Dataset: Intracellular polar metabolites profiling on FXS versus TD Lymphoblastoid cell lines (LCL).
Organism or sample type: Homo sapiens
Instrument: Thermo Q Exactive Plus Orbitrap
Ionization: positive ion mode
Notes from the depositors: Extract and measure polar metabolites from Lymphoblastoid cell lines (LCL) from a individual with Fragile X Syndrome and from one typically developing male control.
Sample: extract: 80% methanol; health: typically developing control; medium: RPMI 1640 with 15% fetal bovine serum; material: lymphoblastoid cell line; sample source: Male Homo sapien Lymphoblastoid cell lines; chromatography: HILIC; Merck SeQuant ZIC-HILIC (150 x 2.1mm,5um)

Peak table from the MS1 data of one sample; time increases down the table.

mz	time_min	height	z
526.431	2.37	8.4e4	-
149.096	2.39	4.3e5	-
71.074	2.39	3.7e5	-
349.183	2.39	3.3e5	-
368.352	2.39	3.3e5	-
160.043	2.39	2.3e5	-
370.368	2.39	2.2e5	-
221.170	2.39	1.9e5	-
99.092	2.39	1.8e5	-
291.121	2.39	1.0e5	-
203.176	2.39	8.5e4	-
134.097	2.39	7.5e4	-
188.092	2.42	4.1e5	-
233.120	2.42	3.8e5	-
384.223	2.42	3.8e5	-
325.145	2.42	3.4e5	-
650.334	2.42	3.4e5	-
342.171	2.42	2.7e5	-
203.107	2.42	2.3e5	-
183.102	2.42	2.2e5	-
329.232	2.42	1.6e5	-
398.254	2.42	1.4e5	-
174.149	2.42	1.2e5	-
106.065	2.42	1.1e5	-
73.077	2.44	4.3e5	-
558.248	2.44	4.1e5	-
261.131	2.44	4.1e5	-
315.144	2.44	3.8e5	-
402.212	2.44	3.5e5	-
74.072	2.44	3.2e5	-
216.159	2.44	3.1e5	-
446.260	2.44	2.8e5	-
130.058	2.44	2.5e5	-
340.196	2.44	2.5e5	-
402.233	2.44	2.5e5	-
323.170	2.44	2.4e5	-
474.379	2.44	2.2e5	-
99.044	2.44	2.0e5	-
420.149	2.44	2.0e5	-
196.097	2.44	1.9e5	-
